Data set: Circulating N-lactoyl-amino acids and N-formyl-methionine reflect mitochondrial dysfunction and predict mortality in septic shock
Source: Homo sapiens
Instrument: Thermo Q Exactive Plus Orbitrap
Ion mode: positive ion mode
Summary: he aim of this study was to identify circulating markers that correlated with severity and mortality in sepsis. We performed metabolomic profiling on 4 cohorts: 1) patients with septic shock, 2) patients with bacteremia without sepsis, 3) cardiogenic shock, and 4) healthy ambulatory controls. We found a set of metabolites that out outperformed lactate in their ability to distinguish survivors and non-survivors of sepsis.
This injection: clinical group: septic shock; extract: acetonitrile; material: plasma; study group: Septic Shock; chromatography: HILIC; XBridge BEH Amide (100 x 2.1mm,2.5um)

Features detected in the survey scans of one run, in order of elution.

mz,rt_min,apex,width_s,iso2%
104.998,6.27,7.4e5,10,-
87.977,6.27,7.1e5,6,-
104.998,6.27,6.1e5,6,-
602.922,6.27,5.7e5,23,-
902.921,6.27,5.0e5,21,-
582.994,6.27,4.8e5,11,-
278.944,6.27,3.6e5,24,-
542.927,6.27,3.4e5,24,-
551.951,6.27,3.0e5,23,-
698.416,6.27,2.7e5,21,-
128.960,6.27,2.6e5,16,-
128.962,6.27,1.9e5,12,-
225.034,6.29,5.7e5,3,-
356.913,6.29,4.7e5,18,-
606.956,6.29,4.5e5,11,-
422.884,6.29,3.5e5,6,-
378.921,6.29,2.7e5,16,-
268.953,6.29,2.4e5,21,-
128.944,6.29,2.0e5,21,-
106.971,6.29,1.6e5,9,-
146.926,6.29,1.1e5,6,-
585.011,6.31,7.6e5,5,-
568.979,6.31,5.9e5,3,-
140.068,6.31,4.0e5,6,-
548.977,6.31,3.4e5,5,-
340.882,6.31,2.9e5,21,-
592.941,6.31,2.6e5,3,-
526.970,6.31,2.2e5,5,-
296.918,6.31,2.2e5,12,-
403.007,6.31,1.8e5,3,-
717.054,6.33,8.5e5,3,33
739.036,6.33,6.8e5,3,-
192.074,6.33,4.7e5,6,-
244.079,6.33,4.2e5,5,-
779.028,6.33,2.6e5,3,-
375.005,6.33,2.1e5,6,-
928.982,6.33,1.2e5,3,-
571.961,6.33,7.6e4,3,-
155.043,6.35,4.3e5,6,-
381.079,6.35,3.0e5,6,-
151.048,6.35,2.8e5,6,-
209.073,6.35,2.2e5,7,-
353.023,6.35,2.2e5,6,-
185.032,6.35,1.2e5,7,-
285.069,6.35,9.1e4,5,-
78.765,6.35,9.1e4,6,-
260.074,6.35,7.8e4,5,-
197.053,6.35,6.1e4,5,-
376.142,6.37,9.1e5,10,-
165.051,6.37,2.9e5,10,-
159.113,6.37,1.8e5,17,-
176.103,6.37,1.6e5,17,-
288.119,6.37,1.3e5,6,-
263.087,6.37,7.8e4,6,-
263.056,6.37,7.4e4,6,-
375.139,6.37,5.9e4,7,-
259.061,6.37,5.0e4,6,-
158.092,6.37,4.9e4,7,-
217.155,6.37,4.9e4,10,-
271.090,6.37,4.9e4,5,-
436.979,6.37,3.6e4,5,-
146.118,6.39,1.9e5,16,-
157.074,6.39,1.8e5,12,-
204.123,6.39,1.4e5,22,-
95.060,6.39,1.3e5,15,-
90.091,6.39,1.1e5,21,-
324.149,6.39,8.9e4,17,-
158.916,6.39,8.4e4,5,-
288.087,6.39,7.8e4,11,-
330.098,6.39,6.0e4,6,-
124.024,6.39,5.0e4,7,-
98.060,6.39,4.5e4,18,-
249.119,6.39,4.4e4,7,-
532.214,6.39,4.0e4,9,-
187.144,6.39,3.8e4,7,-
358.179,6.39,3.6e4,6,-
263.124,6.41,3.1e5,7,-
392.116,6.41,2.7e5,10,-
78.956,6.41,1.4e5,19,-
395.116,6.41,1.1e5,11,-
180.898,6.41,1.1e5,5,-
311.113,6.41,1.0e5,4,-
430.161,6.41,9.2e4,10,-
87.055,6.41,7.0e4,20,-
82.052,6.41,5.4e4,17,-
143.154,6.41,5.1e4,10,-
264.090,6.41,4.9e4,11,-
138.066,6.41,4.7e4,16,-
501.198,6.41,4.3e4,9,-
257.074,6.43,5.1e5,10,-
257.062,6.43,1.6e5,9,-
93.045,6.43,7.6e4,13,-
279.044,6.43,6.4e4,10,-
349.172,6.43,4.8e4,6,-
646.164,6.43,4.7e4,6,-
780.550,6.43,3.7e4,11,-
624.182,6.45,2.7e5,9,13
194.033,6.45,2.5e5,11,-
279.056,6.45,1.9e5,9,-
125.071,6.45,1.6e5,18,-
301.038,6.45,1.4e5,7,-
399.127,6.45,1.2e5,7,-
108.056,6.45,1.2e5,17,-
191.066,6.45,1.1e5,10,-
580.192,6.45,1.0e5,9,-
153.158,6.45,9.0e4,20,-
290.600,6.45,8.7e4,11,-
349.110,6.45,8.1e4,6,-
446.846,6.45,7.8e4,6,-
288.004,6.45,7.1e4,9,-
323.020,6.45,6.8e4,6,-
424.864,6.45,5.3e4,10,-
175.119,6.45,4.7e4,7,-
129.139,6.45,4.7e4,9,-
329.030,6.45,4.2e4,14,-
246.079,6.45,4.1e4,9,-
266.923,6.45,3.9e4,5,-
253.090,6.45,3.9e4,5,-
462.877,6.45,3.7e4,5,-
213.048,6.45,3.6e4,9,-
109.076,6.45,3.6e4,15,-
122.071,6.45,3.5e4,15,-
464.882,6.45,3.5e4,6,-
111.055,6.47,2.7e5,35,-
371.187,6.47,1.6e5,10,-
359.124,6.47,1.5e5,12,-
337.153,6.47,1.4e5,11,-
250.892,6.47,1.3e5,7,-
184.920,6.47,7.4e4,9,-
188.176,6.47,7.0e4,12,-
89.042,6.47,6.0e4,9,-
112.087,6.47,5.0e4,17,-
275.072,6.47,4.7e4,5,-
151.070,6.47,4.6e4,9,-
290.884,6.47,4.3e4,9,-
375.098,6.47,4.2e4,7,-
133.080,6.47,3.7e4,12,-
368.002,6.49,7.9e4,6,-
136.062,6.49,7.4e4,18,-
342.016,6.49,5.8e4,5,-
246.923,6.51,3.7e5,7,-
365.203,6.51,3.4e5,7,-
346.020,6.51,2.7e5,9,-
124.087,6.51,2.3e5,18,-
320.034,6.51,2.0e5,9,-
371.223,6.51,1.6e5,7,-
145.097,6.51,1.6e5,6,-
328.926,6.51,8.9e4,7,-
368.919,6.51,4.9e4,7,-
298.052,6.53,8.7e5,11,9
497.095,6.53,7.2e4,5,-
101.035,6.53,4.8e4,16,-
219.097,6.53,3.3e4,6,-
316.083,6.55,9.4e5,5,-
160.060,6.55,8.5e5,5,-
191.102,6.55,7.4e5,17,-
382.837,6.55,6.6e5,6,-
84.044,6.55,6.5e5,17,-
157.061,6.55,3.5e5,19,-
183.965,6.55,3.1e5,6,-
404.819,6.55,2.8e5,6,-
364.171,6.55,2.6e5,5,-
502.786,6.55,2.3e5,6,-
278.862,6.55,1.9e5,6,-
137.983,6.55,1.9e5,5,-
435.016,6.55,1.8e5,6,-
217.082,6.55,1.8e5,5,-
264.884,6.55,1.7e5,6,-
148.080,6.55,1.6e5,7,-
148.060,6.55,1.6e5,7,-
524.768,6.55,1.6e5,6,-
456.998,6.55,1.5e5,7,-
109.060,6.55,1.4e5,21,-
205.082,6.55,1.4e5,5,-
144.934,6.55,1.4e5,6,-
158.912,6.55,1.4e5,6,-
97.040,6.55,1.4e5,21,-
106.050,6.55,1.3e5,9,-
133.061,6.55,1.3e5,18,-
238.092,6.55,1.2e5,6,-
240.906,6.55,1.2e5,5,-
120.066,6.55,1.2e5,21,-
70.065,6.55,1.1e5,5,-
171.076,6.55,1.1e5,17,-
319.110,6.55,1.1e5,5,-
286.103,6.55,1.1e5,6,-
162.076,6.55,9.6e4,21,-
166.916,6.55,9.2e4,7,-
257.932,6.55,9.0e4,6,-
214.032,6.55,8.5e4,6,-
384.832,6.55,8.4e4,5,-
413.034,6.55,8.3e4,6,-
375.187,6.55,8.0e4,7,-
309.129,6.55,7.5e4,7,-
274.092,6.55,7.1e4,6,-
681.204,6.55,5.3e4,6,-
192.050,6.55,5.3e4,7,-
292.102,6.55,4.8e4,6,-
92.037,6.55,4.5e4,17,-
760.583,6.55,3.8e4,17,-
